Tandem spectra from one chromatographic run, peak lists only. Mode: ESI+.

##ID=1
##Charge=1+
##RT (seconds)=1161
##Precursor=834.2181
     peak_mz     Relative
    149.0447           47
    223.0635          260
    225.0427          130
    266.9989          104
    281.0508          316
    285.0093          298
    299.0614          281
    341.0171          201
    355.0695         1000
    359.0280          174
    429.0881           70

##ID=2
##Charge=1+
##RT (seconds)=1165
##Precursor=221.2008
     peak_mz     Relative
     95.0170           85
    109.0469          104
    121.0996           59
    125.0903           88
    147.1783          146
    159.1842          148
    161.0136          766
    162.0764           91
    163.1743          227
    165.1080          104
    175.0900          175
    177.1475          121
    178.2162           65
    179.1325          197
    179.8479           53
    191.1562           56
    193.1096          261
    203.1312         1000

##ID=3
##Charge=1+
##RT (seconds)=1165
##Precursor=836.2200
     peak_mz     Relative
    223.0631          396
    225.0450          121
    266.9985          155
    281.0500          410
    282.0502          140
    283.0471          115
    285.0091          415
    286.0088          143
    287.0084          169
    299.0602          363
    300.0602          130
    301.0584          134
    341.0183          214
    343.0146          119
    355.0692         1000
    356.0699          471
    357.0673          678
    359.0278          177

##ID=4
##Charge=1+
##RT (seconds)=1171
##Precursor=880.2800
     peak_mz     Relative
    281.0283           72
    355.0626          528
    356.0731          309
    357.0638          383
    371.0590          101
    373.0698           51
    429.0862          103
    430.0793           79
    431.0818           88
    445.1075           78
    447.1326           79
    503.1103          116
    504.1348           81
    505.1144          167
    521.1649           53
    578.1370           71
    579.1276          122
    817.0538         1000

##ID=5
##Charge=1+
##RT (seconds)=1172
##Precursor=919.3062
     peak_mz     Relative
    609.0273           79
    697.1430           43
    743.2819           57
    757.1666          125
    831.0994         1000
    834.4019           58
    845.3516           43
    857.8165           46
    858.9872           73
    859.9748           44
    901.2510          154
    902.1417           61
    911.2603           43

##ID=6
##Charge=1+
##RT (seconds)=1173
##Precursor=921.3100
     peak_mz     Relative
    711.6506           60
    745.0984           92
    753.1734           54
    758.2459           75
    759.0826          131
    789.1385           56
    791.4900           64
    832.1746          126
    833.0983         1000
    835.7511          143
    836.5276           88
    858.8118           54
    861.5655          135
    885.6356           87
    887.0378           63
    902.8440           68
    903.6468          330
    904.7985          220

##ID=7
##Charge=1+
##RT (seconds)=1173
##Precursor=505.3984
     peak_mz     Relative
     90.0219          332
     92.0801          285
     95.0848          301
    149.0448         1000
    164.9211          411
    185.8099          321
    323.2153          344
    335.4135          330
    341.2208          327
    346.9734          437
    368.2094          368
    385.1813          478
    417.0323          489

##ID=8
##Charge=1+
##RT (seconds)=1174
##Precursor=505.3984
     peak_mz     Relative
    281.0925          203
    283.1037          279
    319.3148          100
    375.1588          126
    417.1370          193
    421.0373           88
    443.1205          135
    445.3143          345
    446.2464           98
    447.1621          175
    459.3423          136
    461.2271          171
    469.4615          227
    487.3658          830
    488.2458          199
    491.9763           99
    496.9030         1000
    497.5790          335

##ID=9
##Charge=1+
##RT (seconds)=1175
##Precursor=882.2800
     peak_mz     Relative
    355.1940          318
    356.0665          273
    357.0689          599
    358.1072          238
    359.1299          260
    373.0043          120
    431.1882          169
    447.2937          129
    504.3499           97
    505.0999          169
    506.0658          155
    507.1348          190
    579.2299          115
    580.1346           88
    581.1033          118
    818.1748          161
    819.2068         1000
    847.1630           97

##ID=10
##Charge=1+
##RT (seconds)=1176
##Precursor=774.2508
     peak_mz     Relative
    149.0444           86
    223.0639          137
    225.0417           70
    266.9982           79
    281.0501          217
    285.0095          297
    299.0615          200
    341.0175          256
    355.0695         1000
    359.0276          222
    371.0995           61
    429.0889          113

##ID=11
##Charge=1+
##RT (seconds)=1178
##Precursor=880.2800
     peak_mz     Relative
    281.1070          191
    355.1371          659
    356.1157          459
    357.1174          639
    371.2173          130
    429.2267          161
    445.2170          120
    446.5339          113
    503.1684          126
    504.1680           90
    505.2690          229
    577.1530           88
    578.3919          138
    579.3036          154
    801.3004          115
    816.3497          275
    817.2380         1000
    845.3258           89

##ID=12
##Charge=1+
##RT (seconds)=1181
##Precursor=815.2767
     peak_mz     Relative
     92.8670          135
    184.0738          306
    253.0674          125
    343.9371          112
    388.3016          118
    468.5013          109
    587.4194          183
    641.3135          137
    661.2128          139
    796.5748         1000
    797.5773          609
    803.8272          131

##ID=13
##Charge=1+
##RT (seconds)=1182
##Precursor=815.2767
     peak_mz     Relative
    283.2620          136
    489.1926          142
    501.2269          239
    685.5475          183
    699.4687          139
    711.6165          166
    717.8046          137
    727.6165          142
    730.3337          251
    754.6918          181
    755.4923          318
    756.7712          280
    771.8163          119
    773.6455          137
    796.8558          867
    797.6584         1000
    798.7671          150
    806.8465          184

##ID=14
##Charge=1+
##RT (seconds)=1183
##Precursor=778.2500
     peak_mz     Relative
    355.1064          211
    356.1939          264
    357.1000          575
    358.0845          203
    372.1665          335
    373.1126          803
    374.1205          381
    375.1616          395
    431.1297          416
    433.1110          284
    445.1572          244
    446.0460          258
    447.0322         1000
    448.0403          437
    449.0851          302
    523.2476          237
    693.3260          220
    760.6096          304

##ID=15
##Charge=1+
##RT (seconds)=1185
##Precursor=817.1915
     peak_mz     Relative
    221.0662           43
    489.0366           55
    534.9733           59
    549.0395           47
    608.9643           69
    622.9745          274
    697.0092          244
    711.0529         1000
    726.4420           54
    727.1885          379
    785.2021          274
    799.0660          243
    799.7280           90
    800.9415           69

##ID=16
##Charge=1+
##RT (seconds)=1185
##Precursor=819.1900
     peak_mz     Relative
    221.0874           51
    611.1695           41
    623.1642           53
    624.1607           98
    625.1575          215
    698.1375          111
    699.1777          344
    711.2551           89
    712.2250          156
    713.1498         1000
    727.0428           86
    728.2810          172
    729.2410          538
    787.1358          468
    801.3086          376
    803.1561           91

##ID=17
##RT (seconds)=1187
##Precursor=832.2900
     peak_mz     Relative
    280.9832          271
    298.9189           73
    340.9932           69
    355.0399          207
    371.0505          139
    429.0292          477
    445.0534          133
    502.1962           49
    503.0672         1000
    519.0467          128
    725.0729           41
    740.3114          137
    741.1636          658

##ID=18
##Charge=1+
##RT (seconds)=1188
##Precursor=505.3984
     peak_mz     Relative
    209.1176           93
    221.1402          148
    281.0716          475
    282.0740          285
    283.1484          725
    299.1154          102
    300.1111          129
    301.0948          119
    385.3150          107
    417.1834          374
    445.1666          306
    446.2706          139
    447.2735          180
    461.2880          119
    487.3900          674
    488.3286          292
    496.3981          173
    497.0631         1000

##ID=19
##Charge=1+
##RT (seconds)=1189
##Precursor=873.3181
     peak_mz     Relative
    309.3709          278
    310.3021          275
    583.2943          281
    593.5527          289
    595.3948          466
    601.4871          343
    607.3930          437
    743.3892          561
    755.5798          299
    788.2818          441
    810.2209          310
    813.3905          512
    814.9636          302
    827.8940          568
    854.6073          700
    855.5573         1000
    856.6367          339
    865.1370          286

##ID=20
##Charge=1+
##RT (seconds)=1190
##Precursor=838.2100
     peak_mz     Relative
    433.1916          206
    505.1509          201
    507.2252          250
    508.0797          132
    701.1260          162
    731.1343          215
    746.0555          147
    747.2412          511
    753.2050          155
    761.5748          138
    778.5867          299
    779.7765          157
    789.2988          137
    791.5750          202
    803.2353          120
    805.2029          134
    819.7453          212
    821.1343         1000

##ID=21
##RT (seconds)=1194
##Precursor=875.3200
     peak_mz     Relative
    269.9027          328
    313.2847          235
    473.2068          308
    513.2207          349
    531.3627          261
    577.6479          584
    601.5647          411
    745.6475          665
    790.1819          297
    814.6898          273
    815.5050          240
    817.5560          482
    839.5039          295
    840.6222          324
    845.7482          248
    856.8976          578
    857.5917         1000
    858.5721          445

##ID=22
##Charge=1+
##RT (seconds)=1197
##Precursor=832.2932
     peak_mz     Relative
    281.0681          381
    299.1801           87
    355.1724          319
    371.2200           98
    429.1111          443
    445.2085          189
    503.1279         1000
    519.1849          135
    609.1192           97
    610.1010          239
    739.9261          127
    741.1486          792
    743.0891          103
    744.1028          445
    745.0630           85
    773.6253           77
    814.0659          130
    815.4542          220

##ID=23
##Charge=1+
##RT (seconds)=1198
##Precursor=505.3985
     peak_mz     Relative
    265.2567           79
    277.1705           76
    280.9236          116
    283.0532           80
    315.3321           81
    373.1533           81
    375.1815           75
    393.0509           73
    417.2247          180
    421.0574          100
    445.3057          327
    447.3154          339
    469.4537          160
    487.3287          995
    488.2266          359
    491.9066           93
    496.8068         1000
    497.5064          358

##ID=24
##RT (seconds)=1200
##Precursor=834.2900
     peak_mz     Relative
    267.0196          254
    355.0801          839
    371.0692         1000
    415.1439          171
    429.0760          365
    431.1576          152
    445.1528          146
    503.1082          185
    505.0975          189
    611.0481          129
    612.0320          158
    727.1375          219
    743.2481          137
    746.0422          309
    749.2394          132
    773.9559          120
    816.4169          111
    817.7061          135

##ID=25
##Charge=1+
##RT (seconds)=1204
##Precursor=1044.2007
     peak_mz     Relative
    583.2800          196
    612.6244          166
    699.6383          179
    753.3413          180
    831.1734          273
    905.3823          316
    926.1846          175
    937.2231          371
    959.4592          424
    981.6921          301
    982.9169          181
    984.8235          148
    985.8994          180
    993.1393         1000
    999.7543          162
   1009.2595          682
   1025.9989          307
   1027.0139          463

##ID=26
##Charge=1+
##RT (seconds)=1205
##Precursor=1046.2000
     peak_mz     Relative
    445.2964          204
    709.4246          160
    907.2876          442
    916.1899          154
    938.5706          349
    939.2471          291
    961.2189          697
    972.8189          206
    985.2857          186
    986.1716          261
    987.8782          241
    988.7410          227
    994.9312         1000
    995.5510          177
   1001.7908          204
   1010.2145          172
   1011.1802          887
   1028.2094          516

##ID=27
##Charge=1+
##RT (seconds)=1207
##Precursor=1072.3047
     peak_mz     Relative
    281.0594           95
    282.0420           51
    341.0104          153
    355.0980          478
    356.1549          324
    371.2239           67
    372.0794           51
    429.1624          154
    430.1980          101
    445.1451           79
    503.2475          208
    504.1770          227
    726.1273           43
   1012.8713           46
   1037.6049          453
   1038.3777         1000

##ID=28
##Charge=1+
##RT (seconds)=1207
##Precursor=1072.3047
     peak_mz     Relative
    267.0305           92
    281.0904          258
    340.9911           41
    355.1257          390
    429.1595          277
    445.1653          284
    503.1272          297
    574.9587           49
    577.1848           73
    799.1824           68
    858.5961           45
   1021.3040           66
   1025.9242           44
   1035.6747          181
   1036.6875          172
   1037.3435         1000

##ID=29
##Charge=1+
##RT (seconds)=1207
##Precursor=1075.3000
     peak_mz     Relative
    281.2256           91
    282.1490           92
    342.0137          109
    355.1166          420
    356.0619          372
    357.1158          108
    371.1328          152
    429.1031          205
    430.1731          126
    431.1572          177
    432.0070           90
    447.1698          127
    503.1213          172
    505.0725          151
    506.1789          147
   1038.1769           94
   1039.5935          437
   1040.3157         1000

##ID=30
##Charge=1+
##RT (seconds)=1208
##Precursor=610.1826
     peak_mz     Relative
    149.0448          155
    221.0844          298
    239.0950          110
    266.9990           87
    281.0511          188
    285.0096          232
    299.0617          155
    344.9767           40
    355.0699         1000
    400.9845          152
    415.0367          107
    418.9949           56

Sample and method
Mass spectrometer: LTQ Velos ETD
Sample: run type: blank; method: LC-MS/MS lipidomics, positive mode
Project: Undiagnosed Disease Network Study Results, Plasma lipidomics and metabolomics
